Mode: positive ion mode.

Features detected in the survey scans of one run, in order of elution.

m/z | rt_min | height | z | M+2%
112.957 | 3.91 | 2.1e1 | - | -
185.984 | 3.91 | 1.7e1 | - | -
135.971 | 3.93 | 1.3e1 | - | -
140.068 | 3.93 | 1.3e1 | - | -
108.515 | 3.95 | 1.3e1 | - | -
722.123 | 3.96 | 3.2e1 | - | -
383.833 | 3.96 | 1.4e1 | - | -
178.989 | 3.98 | 2.1e1 | - | -
546.199 | 3.98 | 1.9e1 | - | -
155.004 | 3.98 | 1.7e1 | - | -
140.997 | 4.00 | 3.5e1 | - | -
509.082 | 4.00 | 3.0e1 | - | -
223.063 | 4.00 | 2.3e1 | - | -
142.993 | 4.00 | 2.0e1 | - | -
124.959 | 4.00 | 1.5e1 | - | -
147.930 | 4.00 | 8.8e0 | - | -
700.287 | 4.01 | 3.0e1 | - | -
111.019 | 4.03 | 5.3e1 | - | -
829.306 | 4.03 | 5.0e1 | - | -
302.119 | 4.03 | 1.7e1 | - | -
119.959 | 4.06 | 1.8e1 | - | -
380.835 | 4.06 | 1.5e1 | - | -
773.238 | 4.08 | 3.3e1 | - | -
135.971 | 4.08 | 1.8e1 | - | -
480.156 | 4.12 | 3.8e1 | - | -
175.147 | 4.12 | 3.3e1 | - | -
506.183 | 4.12 | 1.8e1 | - | -
383.842 | 4.12 | 1.2e1 | - | -
155.005 | 4.13 | 1.4e1 | - | -
149.933 | 4.13 | 1.1e1 | - | -
725.119 | 4.15 | 5.6e1 | - | -
443.129 | 4.15 | 4.9e1 | - | -
126.968 | 4.15 | 1.8e1 | - | -
227.163 | 4.17 | 4.7e1 | - | -
445.132 | 4.17 | 4.4e1 | - | -
177.051 | 4.17 | 3.2e1 | - | -
133.102 | 4.17 | 2.2e1 | - | -
158.001 | 4.17 | 1.9e1 | - | -
173.133 | 4.18 | 3.9e1 | - | -
114.969 | 4.18 | 3.3e1 | - | -
145.929 | 4.20 | 1.9e1 | - | -
505.184 | 4.20 | 1.8e1 | - | -
111.018 | 4.23 | 5.9e1 | - | -
130.062 | 4.25 | 2.0e1 | - | -
145.049 | 4.27 | 5.4e1 | - | -
475.211 | 4.27 | 3.1e1 | - | -
921.177 | 4.27 | 3.1e1 | - | -
643.144 | 4.29 | 2.2e1 | - | -
436.105 | 4.29 | 2.0e1 | - | -
137.062 | 4.29 | 1.6e1 | - | -
516.181 | 4.30 | 5.4e1 | - | -
251.185 | 4.30 | 2.9e1 | - | -
308.086 | 4.34 | 3.0e1 | - | -
137.965 | 4.37 | 5.4e1 | - | -
579.168 | 4.37 | 4.2e1 | - | -
699.259 | 4.37 | 4.0e1 | - | -
660.262 | 4.37 | 3.6e1 | - | -
799.122 | 4.37 | 3.2e1 | - | -
739.217 | 4.37 | 2.9e1 | - | -
281.057 | 4.39 | 3.6e1 | - | -
225.149 | 4.39 | 3.1e1 | - | -
109.967 | 4.39 | 1.6e1 | - | -
530.063 | 4.39 | 1.2e1 | - | -
176.971 | 4.40 | 5.5e1 | - | -
142.990 | 4.40 | 2.4e1 | - | -
223.061 | 4.40 | 1.8e1 | - | -
112.957 | 4.42 | 2.3e1 | - | -
102.507 | 4.44 | 1.2e1 | - | -
473.198 | 4.46 | 3.8e1 | - | -
139.988 | 4.46 | 3.8e1 | - | -
308.093 | 4.46 | 3.5e1 | - | -
182.962 | 4.46 | 3.2e1 | - | -
119.959 | 4.46 | 1.7e1 | - | -
130.964 | 4.47 | 2.7e1 | - | -
185.989 | 4.47 | 2.2e1 | - | -
184.924 | 4.47 | 1.2e1 | - | -
135.972 | 4.49 | 2.5e1 | - | -
153.127 | 4.49 | 1.3e1 | - | -
133.975 | 4.51 | 3.8e1 | - | -
187.923 | 4.51 | 1.6e1 | - | -
185.984 | 4.52 | 1.7e1 | - | -
658.221 | 4.54 | 5.9e1 | - | -
100.958 | 4.54 | 2.2e1 | - | -
652.222 | 4.56 | 2.6e1 | - | -
223.133 | 4.57 | 5.7e1 | - | -
659.235 | 4.57 | 5.6e1 | - | -
660.242 | 4.57 | 4.9e1 | - | -
701.054 | 4.63 | 3.4e1 | - | -
709.058 | 4.63 | 2.9e1 | - | -
129.054 | 4.64 | 3.6e1 | - | -
112.957 | 4.64 | 1.8e1 | - | -
111.018 | 4.66 | 4.2e1 | - | -
740.280 | 4.66 | 3.3e1 | - | -
699.264 | 4.66 | 2.4e1 | - | -
630.088 | 4.66 | 2.4e1 | - | -
777.192 | 4.66 | 2.2e1 | - | -
623.134 | 4.68 | 5.7e1 | - | -
137.059 | 4.68 | 3.8e1 | - | -
178.987 | 4.68 | 2.6e1 | - | -
147.939 | 4.68 | 1.5e1 | - | -
398.166 | 4.71 | 3.1e1 | - | -
781.211 | 4.71 | 2.5e1 | - | -
554.188 | 4.73 | 5.3e1 | - | -
347.023 | 4.74 | 4.9e1 | - | -
125.964 | 4.74 | 3.6e1 | - | -
822.316 | 4.74 | 3.4e1 | - | -
101.011 | 4.74 | 2.9e1 | - | -
154.967 | 4.76 | 3.4e1 | - | -
415.174 | 4.76 | 2.8e1 | - | -
892.317 | 4.76 | 2.3e1 | - | -
135.972 | 4.76 | 1.8e1 | - | -
116.969 | 4.76 | 1.7e1 | - | -
655.147 | 4.76 | 1.0e1 | - | -
191.141 | 4.80 | 3.9e1 | - | -
660.261 | 4.80 | 3.5e1 | 1 | -
137.062 | 4.80 | 2.8e1 | - | -
343.118 | 4.81 | 5.1e1 | - | -
498.254 | 4.81 | 3.5e1 | - | -
756.147 | 4.83 | 3.8e1 | - | -
634.034 | 4.83 | 2.4e1 | - | -
537.205 | 4.85 | 4.9e1 | - | -
154.969 | 4.85 | 3.6e1 | - | -
488.129 | 4.85 | 3.6e1 | - | -
460.120 | 4.85 | 2.8e1 | - | -
358.129 | 4.85 | 2.0e1 | - | -
377.174 | 4.86 | 5.5e1 | - | -
127.040 | 4.86 | 3.4e1 | - | -
231.055 | 4.88 | 5.9e1 | - | -
453.232 | 4.88 | 4.7e1 | - | -
369.004 | 4.88 | 3.6e1 | - | -
777.100 | 4.91 | 5.6e1 | - | -
528.105 | 4.91 | 5.0e1 | - | -
147.043 | 4.91 | 5.0e1 | - | -
749.089 | 4.91 | 4.8e1 | - | -
495.170 | 4.97 | 3.0e1 | - | -
232.975 | 4.97 | 2.5e1 | - | -
437.010 | 5.00 | 5.9e1 | - | -
488.297 | 5.00 | 3.6e1 | - | -
229.975 | 5.00 | 3.2e1 | - | -
906.173 | 5.03 | 2.5e1 | - | -
618.135 | 5.07 | 3.7e1 | - | -
718.271 | 5.07 | 3.4e1 | - | -
639.189 | 5.07 | 1.4e1 | - | -
302.118 | 5.07 | 1.4e1 | - | -
667.219 | 5.08 | 5.6e1 | - | -
759.138 | 5.08 | 5.1e1 | - | -
533.181 | 5.08 | 5.0e1 | - | -
140.950 | 5.08 | 4.9e1 | - | -
515.154 | 5.08 | 3.0e1 | - | -
158.002 | 5.08 | 1.6e1 | - | -
561.065 | 5.10 | 5.9e1 | - | -
720.237 | 5.10 | 2.0e1 | - | -
713.251 | 5.10 | 2.0e1 | - | -
489.141 | 5.12 | 5.6e1 | - | -
258.021 | 5.12 | 4.7e1 | - | -
179.072 | 5.12 | 3.4e1 | - | -
516.174 | 5.12 | 2.9e1 | - | -
507.184 | 5.12 | 1.5e1 | - | -
114.966 | 5.14 | 3.7e1 | - | -
590.254 | 5.14 | 3.6e1 | - | -
537.200 | 5.14 | 3.1e1 | - | -
191.034 | 5.14 | 2.9e1 | - | -
533.173 | 5.15 | 4.7e1 | - | -
213.038 | 5.15 | 4.5e1 | - | -
133.975 | 5.15 | 4.2e1 | - | -
390.978 | 5.15 | 3.7e1 | - | -
130.966 | 5.15 | 2.4e1 | - | -
155.004 | 5.15 | 2.1e1 | - | -
303.128 | 5.17 | 4.8e1 | - | -
699.251 | 5.17 | 3.9e1 | - | -
154.965 | 5.17 | 3.2e1 | - | -
164.070 | 5.17 | 1.7e1 | - | -
789.161 | 5.19 | 3.3e1 | - | -
715.268 | 5.19 | 2.7e1 | - | -
128.955 | 5.19 | 2.6e1 | - | -
267.897 | 5.19 | 1.1e1 | - | -
140.996 | 5.20 | 5.0e1 | - | -
473.198 | 5.20 | 4.8e1 | - | -
308.087 | 5.20 | 4.8e1 | - | -
503.180 | 5.20 | 4.5e1 | - | -
551.194 | 5.20 | 3.6e1 | - | -
525.196 | 5.20 | 2.8e1 | - | -
185.923 | 5.20 | 2.1e1 | - | -
734.288 | 5.20 | 1.8e1 | - | -
563.165 | 5.22 | 2.6e1 | - | -
135.971 | 5.22 | 2.3e1 | - | -
178.989 | 5.22 | 2.1e1 | - | -
602.266 | 5.22 | 1.8e1 | - | -
746.278 | 5.24 | 5.4e1 | - | -
402.101 | 5.24 | 3.2e1 | - | -
681.250 | 5.24 | 3.0e1 | - | -
537.214 | 5.24 | 2.3e1 | - | -
519.182 | 5.25 | 3.8e1 | - | -
112.957 | 5.25 | 2.5e1 | - | -
513.208 | 5.25 | 1.9e1 | - | -
110.975 | 5.25 | 1.6e1 | - | -
910.373 | 5.27 | 5.3e1 | - | -
303.122 | 5.27 | 3.4e1 | - | -
112.958 | 5.27 | 2.9e1 | - | -
554.200 | 5.27 | 2.0e1 | - | -
231.971 | 5.29 | 3.3e1 | - | -
605.267 | 5.29 | 2.9e1 | - | -
102.506 | 5.29 | 1.5e1 | - | -
618.258 | 5.31 | 4.3e1 | - | -
139.987 | 5.32 | 3.7e1 | - | -
858.360 | 5.34 | 5.1e1 | - | -
639.084 | 5.34 | 4.5e1 | - | -
593.078 | 5.34 | 4.4e1 | 1 | -
179.068 | 5.34 | 4.1e1 | - | -
500.196 | 5.34 | 3.3e1 | - | -
390.977 | 5.34 | 3.3e1 | - | -
619.254 | 5.34 | 3.0e1 | - | -
213.036 | 5.34 | 2.5e1 | - | -
445.169 | 5.34 | 2.2e1 | - | -
797.293 | 5.34 | 1.7e1 | - | -
127.039 | 5.36 | 5.2e1 | - | -
614.123 | 5.36 | 4.0e1 | - | -
634.242 | 5.37 | 5.5e1 | - | -
590.257 | 5.37 | 2.8e1 | - | -
716.238 | 5.37 | 2.2e1 | - | -
621.140 | 5.37 | 1.9e1 | - | -
877.321 | 5.37 | 1.7e1 | - | -
643.250 | 5.39 | 5.8e1 | - | -
539.219 | 5.39 | 3.1e1 | - | -
817.205 | 5.39 | 1.8e1 | - | -
140.071 | 5.39 | 1.5e1 | - | -
158.000 | 5.39 | 1.5e1 | - | -
654.111 | 5.41 | 1.4e1 | - | -
128.951 | 5.42 | 3.0e1 | - | -
185.984 | 5.42 | 2.6e1 | - | -
741.243 | 5.42 | 2.4e1 | - | -
551.210 | 5.44 | 3.3e1 | - | -
512.196 | 5.44 | 1.9e1 | - | -
184.926 | 5.44 | 1.8e1 | - | -
528.194 | 5.46 | 5.0e1 | - | -
613.127 | 5.46 | 4.7e1 | - | -
559.190 | 5.46 | 4.2e1 | - | -
533.180 | 5.48 | 3.5e1 | - | -
408.992 | 5.48 | 2.8e1 | - | -
147.941 | 5.48 | 1.8e1 | - | -
109.970 | 5.48 | 1.8e1 | - | -
663.279 | 5.49 | 5.4e1 | - | -
790.254 | 5.49 | 4.7e1 | 1 | -
135.970 | 5.49 | 2.2e1 | - | -
683.255 | 5.51 | 3.8e1 | - | -
114.967 | 5.51 | 3.3e1 | - | -
159.963 | 5.51 | 1.7e1 | - | -
608.211 | 5.53 | 3.1e1 | - | -
110.976 | 5.53 | 1.6e1 | - | -
118.963 | 5.53 | 1.1e1 | - | -
155.971 | 5.53 | 1.0e1 | - | -
308.084 | 5.54 | 2.6e1 | - | -
142.963 | 5.54 | 1.4e1 | - | -
649.257 | 5.56 | 5.0e1 | - | -
182.963 | 5.56 | 3.2e1 | - | -
147.934 | 5.56 | 1.3e1 | - | -
133.975 | 5.58 | 4.3e1 | - | -
650.247 | 5.58 | 3.0e1 | - | -
520.190 | 5.58 | 2.5e1 | - | -
117.932 | 5.58 | 1.7e1 | - | -
112.014 | 5.58 | 1.7e1 | - | -
682.265 | 5.59 | 5.9e1 | - | -
137.964 | 5.59 | 5.5e1 | - | -
652.257 | 5.59 | 4.1e1 | - | -
529.197 | 5.59 | 1.4e1 | - | -
679.265 | 5.61 | 3.3e1 | - | -
297.081 | 5.61 | 2.3e1 | - | -
281.048 | 5.61 | 2.2e1 | - | -
158.006 | 5.63 | 1.3e1 | - | -
142.990 | 5.65 | 2.5e1 | - | -
119.959 | 5.65 | 1.9e1 | - | -
612.108 | 5.65 | 1.5e1 | - | -
617.119 | 5.66 | 3.0e1 | - | -
100.957 | 5.66 | 2.6e1 | - | -
517.187 | 5.68 | 3.1e1 | - | -
140.994 | 5.70 | 5.2e1 | - | -
387.140 | 5.70 | 2.7e1 | - | -
873.286 | 5.70 | 1.8e1 | - | -
142.994 | 5.70 | 1.5e1 | - | -
159.966 | 5.70 | 1.4e1 | - | -
797.259 | 5.71 | 3.5e1 | - | -
438.998 | 5.71 | 2.9e1 | - | -
155.003 | 5.71 | 1.9e1 | - | -
122.057 | 5.73 | 4.5e1 | - | -
112.016 | 5.73 | 3.7e1 | - | -
112.957 | 5.73 | 3.1e1 | - | -
938.372 | 5.73 | 2.3e1 | - | -
745.270 | 5.73 | 2.2e1 | - | -
124.074 | 5.75 | 4.4e1 | - | -
212.090 | 5.75 | 3.3e1 | - | -
811.330 | 5.75 | 2.9e1 | - | -
268.564 | 5.75 | 2.4e1 | - | -
142.962 | 5.75 | 2.3e1 | - | -
557.163 | 5.75 | 1.9e1 | - | -
456.190 | 5.75 | 1.7e1 | - | -
587.253 | 5.76 | 5.1e1 | - | -
679.251 | 5.76 | 3.9e1 | - | -
699.251 | 5.76 | 3.3e1 | - | -
608.132 | 5.76 | 3.2e1 | - | -
680.267 | 5.76 | 3.2e1 | - | -
317.046 | 5.76 | 3.0e1 | - | -
793.323 | 5.76 | 2.8e1 | - | -
823.298 | 5.76 | 2.3e1 | - | -
845.282 | 5.76 | 1.6e1 | - | -
560.199 | 5.78 | 5.0e1 | - | -
647.256 | 5.78 | 2.6e1 | - | -
677.269 | 5.80 | 4.1e1 | - | -
747.265 | 5.80 | 2.7e1 | - | -
127.038 | 5.80 | 2.1e1 | - | -
533.187 | 5.82 | 3.1e1 | - | -
108.962 | 5.82 | 2.7e1 | - | -
178.991 | 5.82 | 2.4e1 | - | -
408.988 | 5.82 | 2.3e1 | - | -
135.968 | 5.82 | 1.9e1 | - | -
543.197 | 5.83 | 3.5e1 | - | -
128.952 | 5.83 | 3.4e1 | - | -
110.976 | 5.83 | 1.4e1 | - | -
137.966 | 5.85 | 4.4e1 | - | -
313.899 | 5.85 | 1.5e1 | - | -
303.128 | 5.85 | 1.2e1 | - | -
231.048 | 5.87 | 2.8e1 | - | -
697.263 | 5.87 | 2.5e1 | - | -
479.189 | 5.87 | 2.5e1 | - | -
553.120 | 5.87 | 2.2e1 | - | -
763.272 | 5.87 | 2.1e1 | - | -
156.964 | 5.87 | 1.4e1 | - | -
525.358 | 5.87 | 1.4e1 | - | -
140.989 | 5.88 | 5.4e1 | - | -
139.987 | 5.90 | 4.3e1 | - | -
661.254 | 5.90 | 2.3e1 | - | -
211.168 | 5.93 | 3.2e1 | - | -
147.944 | 5.93 | 2.1e1 | - | -
325.108 | 5.93 | 2.0e1 | - | -
185.924 | 5.93 | 1.8e1 | - | -
680.253 | 5.95 | 4.5e1 | - | -
207.067 | 5.95 | 1.5e1 | - | -
615.265 | 5.95 | 1.5e1 | - | -
711.254 | 5.97 | 2.5e1 | - | -
142.993 | 5.97 | 2.4e1 | - | -
116.967 | 5.97 | 2.0e1 | - | -
124.959 | 5.97 | 1.8e1 | - | -
661.229 | 5.99 | 2.8e1 | - | -
713.241 | 5.99 | 2.1e1 | - | -
157.999 | 5.99 | 1.3e1 | - | -
298.851 | 5.99 | 1.3e1 | - | -
335.058 | 6.00 | 4.1e1 | - | -
317.047 | 6.00 | 3.2e1 | - | -
135.971 | 6.00 | 2.5e1 | - | -
117.933 | 6.00 | 1.8e1 | - | -
303.873 | 6.00 | 1.5e1 | - | -
179.072 | 6.00 | 1.2e1 | - | -
619.271 | 6.02 | 4.9e1 | 1 | -
343.116 | 6.04 | 2.2e1 | - | -
243.889 | 6.04 | 2.1e1 | - | -
184.931 | 6.04 | 1.8e1 | - | -
159.967 | 6.04 | 1.6e1 | - | -
560.058 | 6.05 | 2.5e1 | - | -
699.259 | 6.05 | 1.9e1 | - | -
185.920 | 6.05 | 1.5e1 | - | -
137.058 | 6.05 | 1.2e1 | - | -
301.852 | 6.05 | 9.9e0 | - | -
233.969 | 6.07 | 4.0e1 | - | -
696.273 | 6.07 | 1.2e1 | - | -
777.264 | 6.07 | 1.1e1 | - | -
646.212 | 6.09 | 5.1e1 | - | -
175.148 | 6.09 | 3.4e1 | - | -
457.203 | 6.09 | 2.8e1 | - | -
335.064 | 6.09 | 2.5e1 | - | -
391.281 | 6.09 | 1.5e1 | - | -
809.311 | 6.10 | 2.0e1 | - | -
122.056 | 6.10 | 1.2e1 | - | -
154.967 | 6.12 | 4.5e1 | - | -
297.076 | 6.12 | 2.2e1 | - | -
109.969 | 6.12 | 1.8e1 | - | -
305.095 | 6.12 | 1.8e1 | - | -
147.954 | 6.12 | 1.3e1 | - | -
323.253 | 6.12 | 1.0e1 | - | -
187.923 | 6.14 | 3.0e1 | - | -
145.929 | 6.14 | 2.1e1 | - | -
114.963 | 6.16 | 3.1e1 | - | -
515.040 | 6.16 | 3.0e1 | - | -
692.215 | 6.16 | 1.2e1 | - | -
474.137 | 6.17 | 1.7e1 | - | -
137.964 | 6.19 | 5.0e1 | - | -
300.064 | 6.19 | 4.4e1 | - | -
181.924 | 6.19 | 1.5e1 | - | -
667.270 | 6.21 | 3.5e1 | - | -
187.925 | 6.21 | 2.9e1 | - | -
185.982 | 6.21 | 2.4e1 | - | -
184.925 | 6.21 | 1.9e1 | - | -
189.925 | 6.21 | 1.2e1 | - | -
603.264 | 6.22 | 4.2e1 | - | -
100.957 | 6.22 | 2.9e1 | - | -
155.003 | 6.22 | 1.7e1 | - | -
122.061 | 6.22 | 1.3e1 | - | -
281.047 | 6.24 | 1.5e1 | - | -
207.063 | 6.24 | 1.5e1 | - | -
182.960 | 6.26 | 3.4e1 | - | -
133.101 | 6.26 | 3.4e1 | - | -
628.198 | 6.26 | 3.1e1 | - | -
